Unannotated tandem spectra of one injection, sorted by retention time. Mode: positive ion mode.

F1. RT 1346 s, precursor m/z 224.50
[55.0530,14]; [57.0690,12]; [67.0530,17]; [69.0693,17]; [79.0535,15]; [81.0701,23]; [91.0539,19]; [93.0686,32]; [95.0843,20]; [105.0688,11]; [107.0828,17]; [109.0986,17]; [119.0843,15]; [121.1013,25]; [129.0687,18]; [131.0854,13]; [133.1010,18]; [135.0783,10]; [135.1178,20]; [137.0955,12]; [145.1022,16]; [149.0229,74]; [149.0945,15]; [159.0675,12]; [161.1315,12]; [163.1468,22]; [177.1283,13]; [187.1463,12]; [203.1437,20]; [205.1584,100]; [206.1642,19]; [207.1712,22]; [214.0924,18]; [217.1061,10]; [219.1732,24]; [220.1787,30]

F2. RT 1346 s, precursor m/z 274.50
[57.0704,5]; [149.0247,100]; [150.0287,10]; [158.1543,5]; [205.0872,6]; [256.3004,5]; [263.2407,4]; [270.2834,26]; [271.2839,7]

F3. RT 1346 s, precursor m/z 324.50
[57.0702,9]; [71.0858,8]; [81.0705,9]; [83.0856,6]; [95.0846,9]; [109.1016,8]; [111.1169,7]; [121.1015,7]; [123.1162,7]; [133.1016,9]; [141.1269,6]; [149.1368,6]; [155.1443,12]; [163.1520,6]; [185.1187,12]; [235.2445,8]; [241.1821,10]; [245.2254,16]; [253.2530,11]; [263.2400,22]; [264.2388,9]; [279.2350,6]; [281.2509,100]; [282.2542,34]; [291.2351,12]; [299.2596,17]; [301.1377,6]; [306.2887,10]; [307.2532,7]; [309.2288,6]; [312.3653,30]; [313.2763,67]; [313.3696,8]; [314.2788,16]; [315.2582,8]; [319.2884,6]

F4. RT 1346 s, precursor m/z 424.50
[95.0853,8]; [119.0865,7]; [133.1004,9]; [135.1171,8]; [161.1330,7]; [171.1377,13]; [185.1191,10]; [195.1303,9]; [279.2283,9]; [307.2634,7]; [317.2682,7]; [331.2684,7]; [371.2956,8]; [375.3228,8]; [385.3138,20]; [387.3257,22]; [389.3392,27]; [390.3417,9]; [391.3452,12]; [397.3487,17]; [401.3405,20]; [403.3531,35]; [404.3495,12]; [405.3719,67]; [406.3752,28]; [407.3423,19]; [411.3244,22]; [413.3408,40]; [414.3467,14]; [415.3574,100]; [416.3616,31]; [417.3549,16]; [419.3401,19]; [420.3418,8]; [421.3329,20]; [422.3456,8]

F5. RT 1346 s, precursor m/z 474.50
[85.0292,6]; [133.1011,7]; [135.1182,6]; [175.1487,5]; [245.2272,6]; [263.2387,11]; [279.2349,5]; [291.2350,31]; [292.2384,8]; [309.2458,9]; [317.2688,5]; [331.3364,6]; [349.3474,17]; [367.3591,21]; [368.3638,7]; [397.3493,21]; [398.3531,7]; [405.3756,9]; [413.3438,5]; [415.3582,100]; [416.3648,56]; [417.3656,10]; [431.3570,6]; [433.3684,64]; [434.3743,37]; [435.3787,10]; [447.3497,7]; [449.3646,6]; [451.3805,15]; [452.3857,6]; [457.3651,6]; [465.3684,6]; [467.3845,6]; [469.3901,35]; [470.3956,23]; [471.3973,8]

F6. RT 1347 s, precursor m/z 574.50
[223.1700,4]; [279.2342,7]; [343.2650,5]; [375.3633,4]; [379.2874,7]; [391.3596,9]; [405.3743,5]; [467.3883,4]; [485.4007,6]; [503.4124,20]; [504.4174,8]; [521.4220,46]; [522.4265,28]; [523.4291,7]; [539.4352,17]; [540.4385,8]; [541.4405,4]; [550.6292,4]; [551.3721,5]; [553.4048,6]; [555.3511,9]; [557.3661,16]; [557.4536,4]; [558.3734,6]; [559.3831,20]; [560.3881,7]; [561.4126,100]; [562.4183,58]; [563.4253,18]; [564.4346,5]; [569.3770,5]; [571.4399,6]

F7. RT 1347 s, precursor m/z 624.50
[279.2349,44]; [295.2289,15]; [355.0710,22]; [555.4385,15]; [573.4515,43]; [575.4671,26]; [589.4445,16]; [591.4643,48]; [592.4672,19]; [593.4781,27]; [597.3340,21]; [600.3925,14]; [601.3868,36]; [602.3958,15]; [603.4059,42]; [604.4146,21]; [605.4207,62]; [606.4232,31]; [607.4445,40]; [608.4611,26]; [609.4677,27]; [610.1892,33]; [610.4451,26]; [611.1816,19]; [611.4365,35]; [613.4464,100]; [614.4521,46]; [615.3455,73]; [615.4612,37]; [616.3500,26]; [616.4629,20]; [617.3510,25]; [617.4719,18]; [619.4123,31]; [620.4031,15]; [621.4200,27]

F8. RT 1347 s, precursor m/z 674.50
[429.0812,4]; [439.2056,8]; [495.2660,24]; [496.2691,13]; [551.3251,30]; [552.3300,13]; [561.4106,4]; [607.3885,41]; [608.3909,17]; [609.3951,5]; [650.4413,17]; [651.4546,31]; [652.4544,16]; [653.3016,8]; [653.4494,12]; [654.4471,6]; [655.4109,5]; [657.4601,6]; [658.4716,6]; [659.4274,13]; [660.4189,4]; [661.4205,19]; [662.4047,5]; [663.4501,100]; [664.4536,57]; [665.4474,29]; [666.4500,13]; [667.3764,9]; [667.4537,4]; [669.3982,9]; [671.4089,7]; [672.5002,11]

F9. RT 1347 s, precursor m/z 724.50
[453.3596,39]; [454.3563,15]; [467.3789,19]; [551.5078,25]; [552.5090,18]; [565.3011,50]; [577.3904,19]; [607.3997,17]; [639.3809,28]; [663.4556,57]; [664.4563,23]; [701.4097,100]; [701.4905,26]; [702.4229,46]; [703.4212,42]; [703.5409,28]; [704.4409,24]; [704.5369,18]; [705.4663,43]; [707.5093,21]; [708.5014,42]; [709.4967,50]; [711.4677,21]; [713.4379,36]; [715.4674,38]; [716.5536,18]; [717.4891,33]; [719.5084,42]; [720.5145,17]; [721.5063,22]; [722.4968,28]

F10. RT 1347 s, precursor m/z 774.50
[696.5529,18]; [743.5758,18]; [750.4677,18]; [750.5580,22]; [751.4000,100]; [751.5316,21]; [752.4184,39]; [752.5067,70]; [753.4124,21]; [753.4907,34]; [754.5101,28]; [754.6150,28]; [755.4669,19]; [756.5276,33]; [757.4770,23]; [757.5800,18]; [758.2264,23]; [759.2270,25]; [759.5389,56]; [760.2353,19]; [760.5411,50]; [761.5151,28]; [761.5748,62]; [762.5687,41]; [763.5584,33]; [764.5587,20]; [766.5317,19]; [766.6797,22]; [767.5975,18]; [767.6788,17]; [768.5861,17]; [769.4800,27]; [770.5060,25]; [771.4890,27]; [771.5537,19]; [774.5023,20]

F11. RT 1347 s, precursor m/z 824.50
[281.0514,21]; [341.0276,22]; [355.0720,100]; [356.0743,21]; [371.1031,89]; [372.1054,15]; [429.0877,38]; [430.0886,14]; [445.1224,48]; [446.1265,22]; [503.1034,18]; [577.1392,16]; [800.5977,12]; [801.5919,47]; [802.5366,17]; [803.4987,17]; [803.5573,13]; [804.7138,12]; [805.6191,13]; [807.5691,13]; [808.5514,23]; [809.4941,20]; [811.5330,31]; [812.5242,16]; [814.5454,33]; [815.2109,29]; [815.5677,24]; [816.2237,24]; [816.6261,16]; [817.5679,48]; [818.5844,22]; [819.4957,27]; [819.6362,14]; [820.5725,17]; [821.5448,12]

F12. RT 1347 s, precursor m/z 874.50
[281.0538,9]; [355.0702,36]; [356.0700,36]; [357.0675,12]; [371.1014,32]; [372.1026,25]; [373.1040,15]; [429.0931,12]; [430.0869,12]; [445.1199,19]; [446.1213,17]; [447.1174,11]; [469.3893,12]; [577.3992,9]; [816.2159,22]; [817.2120,16]; [818.2281,12]; [851.2504,100]; [852.2513,95]; [852.5954,8]; [853.2484,58]; [853.5385,14]; [854.2499,27]; [854.5577,8]; [855.2355,18]; [855.5712,22]; [856.5934,8]; [857.2111,8]; [857.5376,12]; [858.5749,9]; [859.5748,10]; [865.5172,9]; [867.5258,10]; [871.1838,22]; [871.5778,14]; [872.1791,18]

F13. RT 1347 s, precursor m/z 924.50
[461.3276,20]; [469.3876,100]; [470.3941,41]; [491.3678,41]; [492.3717,18]; [507.3391,16]; [513.3646,21]; [629.5612,14]; [901.5799,22]; [901.6708,24]; [902.6779,24]; [903.5443,24]; [904.5931,22]; [905.5108,19]; [907.5200,15]; [908.5668,30]; [909.5682,24]; [909.7129,16]; [910.4940,14]; [910.6431,24]; [911.5779,20]; [912.5406,22]; [912.7112,22]; [913.5654,14]; [913.6262,27]; [914.5168,14]; [914.7475,14]; [915.6106,38]; [916.5525,22]; [917.5580,22]; [918.5115,16]; [918.5975,24]; [919.6096,25]; [919.7218,15]; [921.5386,37]; [921.9995,74]

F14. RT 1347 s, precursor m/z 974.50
[433.3744,7]; [469.3913,100]; [470.3959,29]; [471.3966,6]; [486.4214,12]; [487.4168,4]; [491.3751,32]; [492.3713,19]; [507.3450,49]; [508.3511,13]; [509.3503,6]; [521.4297,9]; [529.3302,6]; [530.3409,5]; [531.3459,4]; [539.4243,9]; [545.3041,4]; [561.4199,7]; [577.3626,4]; [953.5956,7]; [954.5862,4]; [956.6476,5]; [959.6244,4]; [969.6277,5]

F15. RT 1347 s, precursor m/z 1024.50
[379.2806,9]; [469.3893,70]; [470.4000,25]; [486.4131,14]; [491.3794,22]; [503.4128,15]; [505.3130,10]; [507.3341,20]; [521.4196,100]; [522.4212,46]; [523.4299,12]; [531.4155,12]; [535.3950,10]; [539.4294,63]; [540.4347,26]; [541.4362,13]; [556.4550,68]; [557.3541,13]; [557.4564,37]; [558.4711,16]; [559.3864,11]; [561.4103,93]; [562.4047,30]; [573.3489,9]; [577.3842,85]; [578.3813,32]; [579.3801,19]; [599.3653,10]; [615.3300,14]; [1002.6823,17]; [1006.6376,13]; [1007.6093,10]; [1007.7823,16]; [1008.5395,10]; [1012.5665,10]; [1020.7618,9]

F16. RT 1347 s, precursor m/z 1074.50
[521.4224,88]; [522.4226,30]; [529.3192,14]; [531.3506,16]; [539.4250,57]; [540.4318,28]; [541.4183,31]; [545.3015,18]; [556.4552,35]; [557.4583,14]; [561.4063,100]; [562.4160,40]; [563.4080,13]; [577.3869,41]; [578.3810,12]; [579.3716,13]; [599.3633,45]; [600.3669,12]; [615.3455,39]; [1050.7949,20]; [1051.6117,22]; [1051.6852,13]; [1052.7867,24]; [1059.7451,33]; [1060.6823,19]; [1061.6428,18]; [1062.7128,27]; [1063.7462,18]; [1065.6403,66]; [1066.7218,11]; [1067.6364,30]; [1067.7347,38]; [1068.6415,17]; [1068.7329,14]; [1069.7377,26]; [1070.7031,13]

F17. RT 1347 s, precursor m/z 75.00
[50.0152,5]; [51.0221,6]; [53.0014,12]; [53.0374,19]; [55.0524,7]; [56.0465,7]; [58.0279,8]; [59.0478,100]; [60.0431,36]; [61.0303,15]; [65.0380,5]; [67.0526,5]; [69.0427,30]; [70.0639,5]; [71.0660,4]; [73.0615,8]

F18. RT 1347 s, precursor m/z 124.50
[53.0377,11]; [55.0528,17]; [58.0636,17]; [59.0481,100]; [60.0441,23]; [61.0280,13]; [65.0375,60]; [67.0528,16]; [69.0698,12]; [72.0807,17]; [73.0640,66]; [77.0371,45]; [78.0355,12]; [79.0525,31]; [80.0480,15]; [91.0524,28]; [92.0470,16]; [93.0322,17]; [93.0540,46]; [102.0874,10]; [103.0533,31]; [105.0690,13]; [106.0633,33]; [107.0695,39]; [108.0784,49]; [109.0104,38]; [109.0773,15]; [114.0912,12]; [115.0544,21]; [117.0591,10]; [118.0837,25]; [120.0436,10]; [120.0795,17]; [121.0288,27]; [121.0874,16]; [122.0949,64]

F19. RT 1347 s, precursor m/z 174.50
[55.0540,9]; [57.0692,9]; [59.0483,14]; [69.0697,6]; [71.0487,6]; [73.0640,12]; [77.0387,7]; [79.0560,7]; [81.0697,6]; [91.0548,8]; [93.0609,9]; [95.0848,5]; [102.0911,18]; [105.0694,5]; [107.0845,8]; [117.0567,8]; [121.0292,6]; [130.0654,6]; [131.0852,5]; [132.0823,5]; [133.1026,7]; [135.1080,19]; [143.0761,5]; [149.0246,29]; [152.1435,11]; [156.0805,6]; [157.0837,10]; [158.0979,14]; [158.1537,100]; [159.1573,14]; [161.1010,5]; [163.1317,11]; [164.1449,6]; [170.0982,10]; [171.0998,6]; [172.0998,8]

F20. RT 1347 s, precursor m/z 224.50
[55.0534,14]; [57.0705,10]; [67.0532,11]; [77.0355,11]; [79.0537,14]; [81.0704,17]; [93.0690,18]; [95.0863,12]; [107.0854,15]; [119.0841,15]; [121.0269,14]; [121.1013,15]; [129.0715,14]; [131.0855,12]; [133.1016,13]; [135.0803,11]; [135.1151,26]; [140.9977,10]; [145.0994,17]; [147.1199,10]; [149.0239,73]; [149.0967,13]; [159.0639,12]; [163.1473,19]; [173.0793,12]; [177.0544,16]; [177.1295,18]; [189.1618,15]; [205.1590,100]; [206.1614,18]; [207.1710,22]; [214.0899,11]; [217.1090,18]; [217.1967,10]; [219.1764,17]; [220.1795,41]

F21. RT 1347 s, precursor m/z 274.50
[57.0700,5]; [67.0538,6]; [81.0702,5]; [95.0851,6]; [121.0279,5]; [149.0241,100]; [150.0267,14]; [205.0858,6]; [251.2020,4]; [256.3001,5]; [263.2381,5]; [270.2797,25]; [271.2825,6]

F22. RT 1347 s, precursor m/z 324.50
[57.0699,9]; [69.0702,8]; [71.0860,9]; [81.0711,10]; [83.0861,7]; [95.0865,14]; [97.1021,7]; [109.1019,9]; [111.1177,7]; [121.1013,10]; [123.1180,7]; [133.1000,11]; [135.1175,8]; [147.1174,6]; [151.0999,7]; [155.1442,9]; [185.1189,8]; [241.1830,7]; [245.2251,15]; [253.2509,10]; [263.2377,26]; [264.2462,10]; [281.2477,100]; [282.2525,25]; [291.2342,17]; [295.2310,7]; [299.2595,21]; [304.3021,6]; [305.2416,9]; [306.2822,7]; [309.2525,6]; [312.3618,36]; [313.2755,64]; [314.2774,22]; [315.2595,15]; [319.2827,9]

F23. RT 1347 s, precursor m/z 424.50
[95.0851,7]; [133.1005,9]; [135.1164,8]; [171.1371,14]; [173.1314,7]; [175.1488,6]; [185.1189,8]; [195.1334,8]; [279.2319,8]; [315.2463,7]; [369.3167,7]; [371.2975,9]; [375.3258,7]; [385.3137,17]; [387.3261,25]; [388.3272,7]; [389.3412,25]; [391.3455,11]; [393.3226,7]; [395.3310,6]; [397.3475,14]; [401.3424,16]; [403.3550,31]; [404.3516,11]; [405.3700,62]; [406.3731,21]; [407.3405,17]; [411.3260,17]; [412.3305,8]; [413.3425,33]; [414.3439,11]; [415.3583,100]; [416.3616,24]; [417.3479,16]; [419.3401,16]; [421.3354,17]

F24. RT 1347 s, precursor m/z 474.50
[85.0285,6]; [133.1006,7]; [135.1174,5]; [161.1331,5]; [175.1489,5]; [245.2275,6]; [263.2374,11]; [289.2375,6]; [291.2334,33]; [292.2367,17]; [309.2456,9]; [317.2781,5]; [327.2585,6]; [331.3348,7]; [349.3475,17]; [367.3586,22]; [368.3623,7]; [397.3485,22]; [398.3522,8]; [405.3732,7]; [413.3423,5]; [415.3572,100]; [416.3635,55]; [417.3656,10]; [431.3564,6]; [433.3672,62]; [434.3733,34]; [435.3763,11]; [447.3486,7]; [449.3639,5]; [451.3785,17]; [452.3843,7]; [467.3827,5]; [469.3877,34]; [470.3943,22]; [471.3924,8]

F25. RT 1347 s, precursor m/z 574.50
[223.1693,6]; [279.2338,8]; [343.2649,5]; [375.3631,5]; [379.2854,8]; [391.3559,10]; [393.3745,5]; [405.3720,7]; [467.3892,5]; [485.3996,5]; [503.4104,23]; [504.4143,10]; [521.4205,49]; [522.4246,31]; [523.4309,8]; [539.4324,18]; [540.4358,8]; [550.6268,4]; [553.4028,5]; [555.3490,9]; [555.4377,5]; [557.3651,15]; [557.4554,5]; [558.3685,5]; [559.3807,17]; [560.3873,7]; [561.4115,100]; [562.4164,49]; [563.4248,17]; [564.4276,4]; [569.3710,4]; [571.4342,7]

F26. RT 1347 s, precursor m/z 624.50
[279.2305,47]; [295.2239,18]; [355.0706,22]; [557.4554,13]; [573.4483,38]; [574.4501,16]; [575.4634,23]; [576.4706,13]; [589.4464,13]; [591.4589,52]; [592.4609,21]; [593.4733,24]; [597.3305,22]; [601.3883,26]; [603.4060,42]; [604.4059,25]; [605.4154,61]; [606.4131,25]; [607.4407,38]; [608.4656,24]; [609.4670,35]; [610.1795,30]; [610.4485,17]; [611.1794,17]; [611.4457,24]; [612.1769,16]; [613.4408,100]; [614.4446,42]; [615.3411,67]; [615.4557,42]; [616.3439,28]; [616.4583,21]; [617.3511,20]; [617.4600,21]; [619.4168,34]; [621.4044,26]

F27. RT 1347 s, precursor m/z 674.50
[439.1988,5]; [495.2643,25]; [496.2656,10]; [551.3259,27]; [552.3235,12]; [607.3889,33]; [608.3915,17]; [609.3911,4]; [650.4368,13]; [651.4559,21]; [652.4485,11]; [653.3043,4]; [653.4527,8]; [655.4728,4]; [656.5020,7]; [658.5079,5]; [660.4826,6]; [661.4073,6]; [661.4558,5]; [663.4511,100]; [664.4543,52]; [665.4507,24]; [666.4486,6]; [667.3896,6]; [670.4161,6]; [671.4313,6]; [672.5117,7]

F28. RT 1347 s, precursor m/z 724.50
[453.3543,43]; [467.3691,34]; [551.3273,15]; [551.4987,29]; [565.2975,59]; [566.3103,19]; [577.3757,20]; [607.3900,26]; [639.3719,36]; [640.3829,19]; [663.4518,58]; [664.4620,26]; [696.5521,25]; [700.4512,15]; [701.4012,100]; [702.4189,53]; [703.4177,46]; [703.5347,33]; [704.4232,17]; [705.4545,34]; [706.4619,23]; [707.4719,44]; [708.5132,24]; [709.4387,15]; [709.5116,18]; [710.4973,21]; [713.4258,35]; [713.5626,16]; [714.4395,17]; [715.4705,26]; [716.5485,17]; [717.5012,17]; [719.4919,25]; [721.5060,53]; [722.5124,29]

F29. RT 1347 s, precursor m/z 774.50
[696.5432,15]; [701.5596,19]; [725.5529,15]; [750.5385,15]; [751.4091,100]; [752.4156,70]; [752.5096,48]; [753.4164,19]; [753.5080,28]; [753.5797,22]; [754.5366,37]; [755.5584,15]; [756.5010,21]; [756.5985,22]; [757.4991,24]; [758.2159,36]; [759.2331,28]; [759.5338,22]; [760.2283,25]; [760.5908,26]; [761.5762,48]; [762.5524,30]; [763.5564,34]; [765.4988,18]; [767.4859,29]; [767.6777,18]; [768.5583,30]; [769.4937,24]; [770.5035,18]; [771.4448,19]; [771.5313,29]; [772.5500,22]

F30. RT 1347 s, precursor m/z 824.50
[281.0526,19]; [341.0203,12]; [355.0711,100]; [356.0677,24]; [371.1015,77]; [372.1060,15]; [429.0919,38]; [445.1165,55]; [795.6029,12]; [800.6210,13]; [801.4483,12]; [801.5721,36]; [802.5900,15]; [803.5560,17]; [804.5833,12]; [805.5500,20]; [806.5134,21]; [808.5339,18]; [809.5613,17]; [810.5479,22]; [813.5266,20]; [813.5979,15]; [814.5593,28]; [815.2091,19]; [815.5633,35]; [816.2223,20]; [816.5555,20]; [817.5735,59]; [818.5479,20]; [818.6124,16]; [819.5318,21]; [820.5695,19]; [820.6356,15]

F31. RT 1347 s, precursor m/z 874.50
[281.0498,8]; [341.0234,8]; [355.0732,40]; [356.0673,30]; [357.0676,20]; [371.1015,35]; [372.1005,27]; [373.0975,15]; [429.0903,14]; [430.0909,11]; [445.1204,17]; [446.1226,18]; [447.1173,15]; [505.0982,7]; [816.2181,12]; [817.2147,14]; [850.2491,7]; [851.2523,100]; [851.5652,8]; [852.2497,81]; [852.5579,8]; [853.2465,49]; [853.5317,10]; [854.2332,19]; [854.5789,9]; [855.2458,15]; [855.5646,28]; [856.2218,8]; [856.5645,15]; [857.5716,20]; [858.5460,10]; [866.5676,10]; [867.5938,12]; [871.1747,30]; [872.1735,28]; [872.6088,10]

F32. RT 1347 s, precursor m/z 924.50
[429.0874,31]; [469.3849,70]; [470.3856,30]; [491.3846,43]; [507.3354,68]; [508.3506,28]; [900.6058,31]; [901.6063,31]; [902.6328,33]; [903.4976,29]; [903.5620,50]; [903.7167,37]; [905.7653,39]; [906.2358,60]; [906.6255,44]; [907.2266,52]; [907.5703,56]; [910.5652,31]; [910.6044,62]; [910.7336,33]; [912.6243,54]; [913.5987,37]; [914.1848,29]; [915.4390,44]; [915.5306,71]; [915.6322,44]; [916.5887,54]; [917.6115,38]; [918.6347,100]; [919.4291,48]; [920.5080,52]; [920.6428,31]; [921.5161,46]; [921.6944,29]; [922.0071,88]; [922.5934,79]

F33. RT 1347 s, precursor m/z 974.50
[433.3726,13]; [469.3909,100]; [470.3908,37]; [471.3994,8]; [486.4138,13]; [491.3746,55]; [492.3739,25]; [493.3911,12]; [505.3287,8]; [507.3439,82]; [508.3527,19]; [509.3582,14]; [512.4086,8]; [529.3271,17]; [530.3190,18]; [531.3425,7]; [539.4260,12]; [950.6656,12]; [954.5383,10]; [954.6534,8]; [954.7805,12]; [955.7181,8]; [956.6341,25]; [957.6783,18]; [958.4407,8]; [958.6381,18]; [959.7590,19]; [960.7534,11]; [961.5703,11]; [961.7165,13]; [963.4257,13]; [963.6069,13]; [965.5113,9]; [969.6925,10]; [971.7277,9]; [971.7855,9]

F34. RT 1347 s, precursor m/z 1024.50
[469.3907,63]; [470.3967,25]; [486.4173,18]; [491.3716,28]; [503.4171,17]; [507.3423,25]; [508.3536,16]; [521.4175,89]; [522.4299,43]; [523.4252,14]; [539.4290,82]; [540.4349,29]; [543.4094,10]; [545.3156,13]; [556.4562,58]; [557.4551,39]; [561.4142,100]; [562.4048,36]; [577.3815,96]; [578.3965,35]; [579.3872,18]; [599.3525,12]; [1001.7127,17]; [1003.5372,17]; [1005.6060,30]; [1006.5661,12]; [1007.5660,11]; [1007.7275,13]; [1008.6976,15]; [1010.6979,30]; [1011.5732,32]; [1016.6212,12]; [1020.6984,11]; [1021.4940,10]; [1021.6154,13]; [1022.5776,13]

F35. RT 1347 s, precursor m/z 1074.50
[503.4055,19]; [517.3917,15]; [519.3975,31]; [521.4168,77]; [522.4163,20]; [539.4432,67]; [540.4243,18]; [545.3007,15]; [547.3439,15]; [555.3236,21]; [556.4453,61]; [557.3702,36]; [560.3992,16]; [561.4124,100]; [562.4149,42]; [577.3983,56]; [599.3689,69]; [615.3354,22]; [616.3468,22]; [621.3386,17]; [1050.6907,20]; [1051.7714,21]; [1056.6455,27]; [1058.6899,41]; [1063.6730,16]; [1067.7635,14]; [1068.6118,18]; [1068.6809,14]; [1068.7198,27]; [1069.6493,18]; [1069.7488,54]; [1070.5436,16]; [1070.6149,18]; [1070.9521,25]; [1071.6779,21]; [1072.6351,27]

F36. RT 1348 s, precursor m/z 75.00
[51.0227,8]; [52.0294,5]; [53.0026,16]; [53.0391,19]; [56.0506,4]; [58.0289,7]; [59.0497,100]; [60.0454,53]; [61.0293,14]; [65.0390,7]; [68.0443,4]; [69.0451,23]; [70.0658,16]; [72.0828,9]

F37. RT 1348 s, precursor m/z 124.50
[55.0530,26]; [58.0268,14]; [58.0642,14]; [59.0475,100]; [60.0447,20]; [65.0370,61]; [67.0526,13]; [72.0796,20]; [73.0632,56]; [77.0379,48]; [78.0358,20]; [79.0531,38]; [80.0477,17]; [81.0678,20]; [82.0650,20]; [91.0532,32]; [93.0337,12]; [93.0564,46]; [100.0730,13]; [103.0534,17]; [105.0652,12]; [106.0627,25]; [107.0699,19]; [108.0794,73]; [109.0097,30]; [109.0731,20]; [114.0901,15]; [115.0760,12]; [117.0611,14]; [118.0843,29]; [119.0845,16]; [120.0437,14]; [120.0800,20]; [121.0290,31]; [121.0863,27]; [122.0937,70]

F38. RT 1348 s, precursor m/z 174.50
[55.0544,9]; [57.0701,11]; [59.0496,7]; [67.0551,6]; [69.0700,6]; [73.0649,13]; [81.0700,9]; [89.0611,7]; [91.0559,7]; [93.0639,14]; [95.0864,6]; [102.0919,17]; [105.0695,6]; [107.0788,13]; [117.0576,6]; [119.0827,6]; [121.1018,6]; [130.0661,9]; [132.0817,5]; [133.1025,6]; [135.1023,16]; [136.1089,6]; [143.0757,6]; [149.0247,31]; [152.1437,10]; [156.0778,6]; [158.0970,14]; [158.1545,100]; [159.0965,10]; [159.1586,14]; [161.0997,6]; [163.0422,7]; [163.1234,6]; [170.0994,9]; [171.1003,8]; [172.1060,7]

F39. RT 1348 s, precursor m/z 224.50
[55.0535,14]; [67.0535,22]; [69.0692,12]; [79.0529,16]; [81.0689,16]; [91.0555,14]; [93.0684,25]; [95.0846,23]; [105.0676,13]; [107.0829,14]; [109.0993,12]; [119.0848,17]; [121.0985,20]; [123.1190,10]; [131.0840,11]; [133.0994,18]; [135.0800,11]; [135.1153,14]; [145.1024,14]; [149.0238,68]; [149.0948,11]; [151.1118,10]; [158.0264,13]; [159.0630,15]; [161.1330,12]; [163.1478,27]; [177.1248,14]; [189.1629,21]; [205.1597,100]; [206.1618,10]; [207.1753,27]; [214.0901,12]; [217.1059,19]; [219.1720,16]; [220.1808,35]; [221.1826,17]

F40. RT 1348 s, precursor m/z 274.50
[57.0703,6]; [67.0540,5]; [81.0695,6]; [95.0853,5]; [121.0285,5]; [149.0238,100]; [150.0268,18]; [205.0868,6]; [256.2997,5]; [263.2368,5]; [270.2811,22]; [271.2787,5]

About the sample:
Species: Homo sapiens
Acquired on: TripleTOF 5600+
Clinical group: NASH with hepatocellular carcinoma
Material: serum
Method: SWATH positive mode
Data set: Metabolomics and Lipidomics Screening Reveal Reprogrammed Signaling Pathways toward Cancer Development in Non-Alcoholic Steatohepatitis
Tags: NASH, HCC, Cancer, Metabolomics
